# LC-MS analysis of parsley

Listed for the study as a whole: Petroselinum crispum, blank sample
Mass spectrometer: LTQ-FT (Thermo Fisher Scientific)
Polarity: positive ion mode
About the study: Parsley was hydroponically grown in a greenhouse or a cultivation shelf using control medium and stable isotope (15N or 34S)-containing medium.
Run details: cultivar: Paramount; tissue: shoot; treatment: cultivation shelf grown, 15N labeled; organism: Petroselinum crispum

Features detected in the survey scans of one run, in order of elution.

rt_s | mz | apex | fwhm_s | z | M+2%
3489 | 614.378 | 3.6e4 | 8 | - | -
3489 | 935.334 | 3.5e4 | 13 | 1 | -
3491 | 614.357 | 4.0e4 | 40 | - | -
3491 | 552.925 | 3.7e4 | 13 | - | -
3491 | 683.286 | 3.7e4 | 24 | 1 | -
3491 | 705.246 | 3.6e4 | 18 | 1 | -
3491 | 691.152 | 3.5e4 | 38 | - | -
3492 | 666.294 | 8.3e4 | 14 | 1 | -
3492 | 614.341 | 3.9e4 | 34 | - | -
3492 | 689.273 | 3.7e4 | 16 | 1 | 12
3492 | 712.349 | 3.4e4 | 14 | 1 | -
3499 | 859.266 | 1.1e5 | 16 | 1 | 15
3500 | 614.330 | 3.5e4 | 15 | - | -
3510 | 771.213 | 4.3e4 | 24 | 1 | 11
3515 | 634.213 | 9.8e4 | 25 | 1 | -
3517 | 494.166 | 3.4e4 | 23 | 1 | -
3519 | 665.275 | 7.2e4 | 13 | 1 | -
3519 | 453.139 | 5.8e4 | 23 | 1 | -
3519 | 471.149 | 5.0e4 | 23 | 1 | -
3521 | 682.270 | 3.6e4 | 15 | 1 | -
3526 | 781.197 | 8.0e4 | 15 | 1 | 12
3538 | 859.266 | 4.0e4 | 19 | 1 | -
3538 | 663.259 | 3.8e4 | 19 | 1 | -
3538 | 614.377 | 3.5e4 | 18 | - | -
3540 | 784.249 | 3.4e4 | 11 | 2 | -
3543 | 687.235 | 3.8e4 | 20 | 1 | -
3545 | 648.283 | 1.1e5 | 16 | 1 | 5
3545 | 671.262 | 4.5e4 | 20 | 1 | -
3545 | 614.357 | 3.9e4 | 24 | - | -
3546 | 694.338 | 1.3e5 | 16 | 1 | 10
3546 | 765.224 | 5.0e4 | 18 | 1 | -
3548 | 525.214 | 4.4e4 | 16 | 1 | -
3554 | 436.124 | 3.9e4 | 15 | - | -
3556 | 395.097 | 1.0e5 | 32 | 1 | -
3557 | 413.108 | 3.8e4 | 30 | 1 | -
3559 | 983.318 | 8.7e4 | 14 | 1 | 19
3559 | 614.335 | 3.9e4 | 21 | - | -
3574 | 647.264 | 1.3e5 | 19 | 1 | -
3584 | 1117.282 | 6.3e4 | 64 | 1 | 24
3584 | 849.354 | 5.0e4 | 17 | 1 | 14
3586 | 933.339 | 3.5e4 | 19 | 1 | 14
3603 | 671.262 | 4.6e4 | 9 | 1 | -
3604 | 614.362 | 6.0e4 | 18 | - | -
3604 | 502.665 | 3.5e4 | 17 | - | -
3607 | 703.200 | 7.6e4 | 18 | 1 | -
3607 | 614.334 | 7.0e4 | 8 | - | -
3607 | 691.126 | 6.1e4 | 9 | - | -
3607 | 616.258 | 4.0e4 | 17 | - | -
3607 | 789.854 | 3.5e4 | 6 | - | -
3607 | 394.934 | 3.4e4 | 6 | - | -
3609 | 665.276 | 9.9e4 | 26 | 1 | 7
3609 | 666.307 | 8.8e4 | 17 | 1 | -
3609 | 1314.583 | 6.5e4 | 14 | 1 | 38
3609 | 493.189 | 6.2e4 | 17 | 1 | -
3609 | 552.910 | 5.2e4 | 15 | - | -
3609 | 1342.615 | 5.1e4 | 15 | 1 | 28
3609 | 647.287 | 5.0e4 | 17 | - | -
3610 | 525.215 | 9.2e4 | 17 | 1 | -
3610 | 1296.559 | 7.0e4 | 12 | - | -
3610 | 693.341 | 5.8e4 | 20 | - | -
3610 | 691.155 | 5.1e4 | 23 | - | -
3610 | 1120.607 | 4.1e4 | 18 | - | -
3610 | 1124.113 | 3.6e4 | 17 | - | -
3610 | 1127.641 | 3.6e4 | 15 | - | -
3610 | 614.372 | 3.5e4 | 12 | - | -
3612 | 552.926 | 5.3e4 | 17 | - | -
3612 | 1335.513 | 3.7e4 | 21 | - | -
3614 | 687.236 | 8.2e4 | 30 | 1 | 9
3614 | 614.352 | 5.7e4 | 14 | - | -
3614 | 691.143 | 5.3e4 | 15 | - | -
3614 | 552.916 | 4.9e4 | 22 | - | -
3615 | 1319.539 | 4.6e4 | 20 | 1 | 34
3617 | 671.263 | 5.0e4 | 20 | - | -
3620 | 614.344 | 5.6e4 | 24 | - | -
3628 | 649.243 | 4.0e4 | 15 | - | -
3657 | 1037.350 | 5.5e4 | 15 | 1 | 20
3685 | 793.384 | 5.9e4 | 15 | 1 | 10
3685 | 828.422 | 5.3e4 | 15 | 1 | 9
3685 | 811.395 | 3.5e4 | 15 | 1 | -
3747 | 1126.085 | 5.2e4 | 95 | - | -
3752 | 1124.584 | 7.9e4 | 88 | - | -
3752 | 1161.600 | 6.8e4 | 114 | 1 | -
3757 | 1124.834 | 1.2e5 | 95 | 2 | -
3757 | 1124.334 | 4.3e4 | 81 | - | -
3762 | 1162.101 | 5.5e4 | 119 | - | -
3769 | 1125.834 | 8.7e4 | 98 | - | -
3772 | 1161.350 | 4.4e4 | 147 | 2 | -
3811 | 1339.676 | 6.0e4 | 57 | 1 | -
3811 | 1339.009 | 5.2e4 | 69 | - | -
3811 | 647.264 | 4.7e4 | 17 | 1 | -
3811 | 663.259 | 4.3e4 | 22 | 1 | -
3815 | 1339.342 | 5.8e4 | 62 | - | -
3818 | 1340.008 | 4.9e4 | 71 | 1 | 20
3830 | 1340.340 | 4.5e4 | 67 | 1 | -
3832 | 317.281 | 6.1e4 | 14 | 1 | -
3841 | 365.196 | 4.8e4 | 20 | 1 | -
3906 | 671.325 | 4.9e4 | 16 | 1 | -
3908 | 631.332 | 9.4e4 | 16 | 1 | 7
3908 | 687.298 | 4.3e4 | 16 | 1 | -
3908 | 469.279 | 4.2e4 | 16 | 1 | -
3910 | 811.244 | 6.2e4 | 17 | 1 | 9
3916 | 537.265 | 5.9e4 | 30 | 1 | 6
3919 | 646.267 | 9.3e4 | 16 | 1 | -
3919 | 615.238 | 3.8e4 | 16 | 1 | -
3921 | 777.260 | 7.8e4 | 20 | 1 | 11
3942 | 343.295 | 6.1e4 | 17 | 1 | -
3993 | 228.065 | 4.3e4 | 11 | - | -
3999 | 187.039 | 8.2e4 | 13 | 1 | -
3999 | 691.141 | 3.4e4 | 15 | - | -
4000 | 552.917 | 3.6e4 | 11 | - | -
4002 | 228.065 | 4.5e4 | 14 | 1 | -
4004 | 614.338 | 4.2e4 | 11 | - | -
4006 | 187.038 | 6.6e4 | 27 | - | -
4007 | 228.065 | 4.1e4 | 10 | - | -
4009 | 614.357 | 3.5e4 | 10 | - | -
4071 | 614.341 | 3.5e4 | 13 | - | -
4094 | 1221.863 | 5.6e4 | 76 | 1 | -
4096 | 1222.613 | 9.0e4 | 79 | - | -
4096 | 1223.114 | 4.2e4 | 73 | - | -
4102 | 1222.113 | 7.8e4 | 88 | - | -
4107 | 1222.363 | 9.8e4 | 77 | - | -
4109 | 587.243 | 7.7e4 | 15 | 1 | 9
4132 | 668.385 | 3.5e4 | 16 | 1 | -
4134 | 651.358 | 6.5e4 | 16 | 1 | -
4163 | 614.335 | 3.9e4 | 24 | - | -
4163 | 1354.012 | 3.5e4 | 27 | 1 | 21
4165 | 1011.507 | 6.5e4 | 25 | 2 | -
4165 | 1011.257 | 5.6e4 | 22 | 2 | -
4165 | 1024.987 | 5.1e4 | 22 | 2 | -
4192 | 637.307 | 3.5e4 | 16 | 1 | -
4248 | 1103.781 | 7.3e4 | 23 | 2 | -
4253 | 617.420 | 5.1e4 | 29 | 1 | -
4253 | 1103.531 | 5.1e4 | 16 | 2 | -
4268 | 248.063 | 3.9e4 | 20 | - | -
4268 | 217.048 | 3.6e4 | 8 | - | -
4270 | 217.049 | 7.0e4 | 9 | - | -
4273 | 258.040 | 6.5e4 | 13 | 1 | -
4279 | 614.367 | 5.4e4 | 12 | - | -
4279 | 691.161 | 4.4e4 | 12 | - | -
4280 | 243.052 | 5.2e4 | 9 | 1 | -
4280 | 552.923 | 4.4e4 | 13 | - | -
4280 | 202.026 | 4.2e4 | 6 | - | -
4280 | 691.147 | 4.2e4 | 13 | - | -
4282 | 614.345 | 5.6e4 | 7 | - | -
4282 | 691.134 | 5.2e4 | 7 | - | -
4282 | 552.913 | 5.1e4 | 7 | - | -
4282 | 258.039 | 4.5e4 | 4 | 1 | -
4283 | 789.847 | 4.3e4 | 15 | - | -
4284 | 258.076 | 7.1e4 | 10 | 1 | -
4284 | 218.052 | 4.8e4 | 16 | 1 | -
4286 | 243.052 | 7.8e4 | 22 | - | -
4286 | 202.025 | 5.7e4 | 7 | 1 | -
4286 | 614.308 | 5.4e4 | 8 | - | -
4286 | 552.881 | 5.2e4 | 10 | - | -
4286 | 691.094 | 4.4e4 | 9 | - | -
4286 | 217.047 | 3.7e4 | 14 | - | -
4287 | 243.051 | 5.6e4 | 7 | 1 | -
4287 | 1120.613 | 5.4e4 | 36 | - | -
4287 | 1124.113 | 4.7e4 | 43 | - | -
4287 | 518.464 | 4.2e4 | 43 | - | -
4289 | 218.053 | 9.6e4 | 25 | - | -
4289 | 691.123 | 7.1e4 | 22 | - | -
4289 | 964.825 | 6.4e4 | 45 | - | -
4289 | 516.975 | 4.7e4 | 46 | - | -
4289 | 452.065 | 4.7e4 | 8 | - | -
4289 | 675.750 | 4.4e4 | 43 | - | -
4289 | 847.065 | 3.5e4 | 41 | - | -
4289 | 1382.205 | 3.4e4 | 31 | - | -
4290 | 258.076 | 7.9e4 | 9 | 1 | -
4290 | 552.916 | 7.7e4 | 9 | - | -
4290 | 502.652 | 5.0e4 | 14 | - | -
4291 | 614.342 | 7.9e4 | 10 | - | -
4291 | 552.909 | 7.2e4 | 9 | - | -
4291 | 750.204 | 5.6e4 | 46 | - | -
4291 | 519.212 | 5.4e4 | 44 | 1 | -
4291 | 502.645 | 4.7e4 | 9 | - | -
4291 | 673.222 | 4.5e4 | 42 | - | -
4291 | 789.860 | 4.1e4 | 10 | - | -
4293 | 202.026 | 9.3e4 | 22 | 1 | -
4293 | 517.718 | 6.5e4 | 44 | - | -
4293 | 967.418 | 5.2e4 | 46 | - | -
4293 | 481.135 | 3.8e4 | 46 | - | -
4294 | 258.076 | 8.3e4 | 10 | - | -
4294 | 614.332 | 8.0e4 | 5 | - | -
4294 | 552.900 | 7.1e4 | 19 | - | -
4294 | 502.637 | 5.4e4 | 23 | - | -
4294 | 452.065 | 4.8e4 | 10 | 2 | -
4294 | 1127.635 | 3.7e4 | 43 | - | -
4294 | 364.557 | 3.6e4 | 9 | - | -
4294 | 394.933 | 3.4e4 | 6 | - | -
4296 | 614.317 | 5.7e4 | 8 | - | -
4296 | 552.884 | 5.0e4 | 12 | - | -
4296 | 748.644 | 4.1e4 | 46 | - | -
4296 | 839.166 | 3.5e4 | 41 | - | -
4298 | 243.053 | 9.4e4 | 15 | 1 | -
4298 | 1122.360 | 4.0e4 | 34 | - | -
4300 | 552.892 | 6.0e4 | 15 | - | -
4300 | 691.107 | 5.5e4 | 15 | - | -
4300 | 502.628 | 3.6e4 | 10 | - | -
4300 | 789.833 | 3.5e4 | 11 | - | -
